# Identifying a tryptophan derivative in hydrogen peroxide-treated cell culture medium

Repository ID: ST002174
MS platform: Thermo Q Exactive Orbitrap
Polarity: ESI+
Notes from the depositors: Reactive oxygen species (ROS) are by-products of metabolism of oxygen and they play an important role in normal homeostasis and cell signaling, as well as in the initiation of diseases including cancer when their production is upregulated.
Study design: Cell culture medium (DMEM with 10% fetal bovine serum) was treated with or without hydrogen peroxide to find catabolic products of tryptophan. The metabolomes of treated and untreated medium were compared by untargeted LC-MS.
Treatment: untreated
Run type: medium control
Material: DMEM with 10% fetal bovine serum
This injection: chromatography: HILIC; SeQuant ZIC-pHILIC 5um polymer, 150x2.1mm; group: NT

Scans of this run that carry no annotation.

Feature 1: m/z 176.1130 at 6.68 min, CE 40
98.0782 | 43
100.0938 | 35
111.0814 | 163
129.1047 | 999
176.1137 | 59

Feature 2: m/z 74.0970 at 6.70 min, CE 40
51.7410 | 25
59.9965 | 24
65.7428 | 25
74.0970 | 999

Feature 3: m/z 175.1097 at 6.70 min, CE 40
65.8422 | 242
69.8120 | 292
128.1013 | 999

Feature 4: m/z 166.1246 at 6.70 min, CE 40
66.5587 | 80
88.3522 | 75
93.0701 | 92
102.5039 | 89
103.0547 | 255
104.1886 | 75
115.6665 | 86
120.0809 | 999
129.2716 | 81
156.7656 | 79

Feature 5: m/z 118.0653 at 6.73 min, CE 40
51.2907 | 999
55.2253 | 837
55.2663 | 887
62.6577 | 893
63.9286 | 828
66.7679 | 893
73.7602 | 828
76.8642 | 870

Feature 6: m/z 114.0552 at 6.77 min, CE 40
68.0503 | 999
69.8141 | 350
91.7666 | 323
100.5371 | 342
114.0554 | 507

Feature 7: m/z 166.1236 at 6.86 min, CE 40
51.0887 | 70
87.6439 | 76
103.0545 | 246
110.6079 | 80
115.4056 | 95
119.2273 | 80
120.0809 | 999
124.6807 | 77
125.1661 | 90

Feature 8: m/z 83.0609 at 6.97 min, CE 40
51.0676 | 922
56.9644 | 851
60.9798 | 799
65.9436 | 967
66.0758 | 999
67.9108 | 953
69.0950 | 855
71.9171 | 929

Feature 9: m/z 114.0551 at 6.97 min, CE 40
52.8043 | 120
69.0472 | 999
70.0657 | 457
85.8831 | 111

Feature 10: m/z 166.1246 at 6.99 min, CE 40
87.0386 | 64
103.0548 | 148
120.0808 | 999
133.8441 | 74

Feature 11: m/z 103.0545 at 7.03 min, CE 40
56.3177 | 999
56.5476 | 864

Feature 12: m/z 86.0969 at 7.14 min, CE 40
57.3289 | 495
65.2238 | 455
86.0971 | 999

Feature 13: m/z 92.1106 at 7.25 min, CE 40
56.0129 | 372
56.5499 | 288
61.1909 | 267
85.0903 | 257
89.6108 | 317
92.1107 | 999

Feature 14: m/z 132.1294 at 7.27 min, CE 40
86.0970 | 999

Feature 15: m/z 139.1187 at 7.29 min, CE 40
74.9600 | 72
81.0457 | 63
92.1107 | 999
112.9380 | 62

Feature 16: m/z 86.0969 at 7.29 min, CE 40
65.3326 | 946
68.3626 | 999

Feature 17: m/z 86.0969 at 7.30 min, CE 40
63.6356 | 977
66.2660 | 999

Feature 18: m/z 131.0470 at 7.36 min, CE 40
52.0326 | 25
57.0472 | 79
85.0420 | 999
86.9149 | 20
131.0467 | 144

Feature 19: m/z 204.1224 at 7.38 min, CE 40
85.0289 | 999
145.0498 | 301
157.0815 | 196
204.1219 | 503

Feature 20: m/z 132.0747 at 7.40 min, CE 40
81.0999 | 23
86.0970 | 999

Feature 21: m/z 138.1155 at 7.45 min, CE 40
91.1074 | 999
91.1134 | 234
133.8384 | 165

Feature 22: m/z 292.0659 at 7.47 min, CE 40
159.0282 | 73
160.0246 | 999
254.2178 | 45
292.0680 | 368

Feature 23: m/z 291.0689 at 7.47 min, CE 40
77.9656 | 89
102.9197 | 110
108.0796 | 91
157.0776 | 93
159.0275 | 999
174.0421 | 85
186.9352 | 113
217.8773 | 157
217.9030 | 465
291.0697 | 331

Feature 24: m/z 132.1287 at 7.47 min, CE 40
86.0970 | 999

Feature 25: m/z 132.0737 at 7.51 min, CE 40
86.0970 | 999

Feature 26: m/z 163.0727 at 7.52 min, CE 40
85.0418 | 999
111.0976 | 379
117.0673 | 651
139.1674 | 360

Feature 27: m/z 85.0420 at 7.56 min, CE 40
51.9995 | 160
57.0473 | 484
85.0418 | 999

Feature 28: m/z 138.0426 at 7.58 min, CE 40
74.0873 | 92
81.0452 | 27
92.1107 | 999

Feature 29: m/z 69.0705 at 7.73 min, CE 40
51.2904 | 999
54.5414 | 712
56.8808 | 634
57.6484 | 814
69.0706 | 862

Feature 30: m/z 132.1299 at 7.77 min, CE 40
69.0705 | 180
86.0970 | 999

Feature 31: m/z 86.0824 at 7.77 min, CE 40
52.0658 | 41
55.9843 | 37
56.0504 | 156
57.0580 | 370
58.0659 | 125
69.0706 | 999

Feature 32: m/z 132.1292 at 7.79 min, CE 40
69.0705 | 148
86.0969 | 999

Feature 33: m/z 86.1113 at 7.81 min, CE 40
53.0030 | 54
56.0502 | 120
57.0580 | 382
58.0658 | 92
69.0705 | 999

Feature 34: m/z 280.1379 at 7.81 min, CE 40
50.8482 | 141
55.8900 | 137
56.5483 | 162
65.2233 | 133
138.9844 | 134
217.6668 | 999
262.1281 | 167

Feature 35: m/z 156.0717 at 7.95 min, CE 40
58.0660 | 31
60.0573 | 999
63.0180 | 656
77.0280 | 63
78.0679 | 64
89.0549 | 29
91.0403 | 73
107.0657 | 215
109.0636 | 958
138.0484 | 594
156.0720 | 162

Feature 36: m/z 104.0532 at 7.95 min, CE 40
51.2913 | 91
52.1757 | 69
56.0502 | 317
61.0114 | 999
64.2818 | 89
80.1077 | 84
88.3942 | 78

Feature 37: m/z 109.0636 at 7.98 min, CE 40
60.0573 | 382
63.0180 | 999
64.3694 | 74
69.8116 | 73

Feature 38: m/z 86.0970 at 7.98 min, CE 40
70.0658 | 999
83.6614 | 101

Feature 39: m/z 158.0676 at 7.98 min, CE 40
58.0659 | 734
60.0572 | 999
65.0139 | 773
66.0679 | 415
111.0592 | 746
136.8870 | 416

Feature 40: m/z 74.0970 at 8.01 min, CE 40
58.6327 | 24
59.6282 | 27
61.3843 | 25
65.7691 | 24
69.8134 | 23
74.0971 | 999
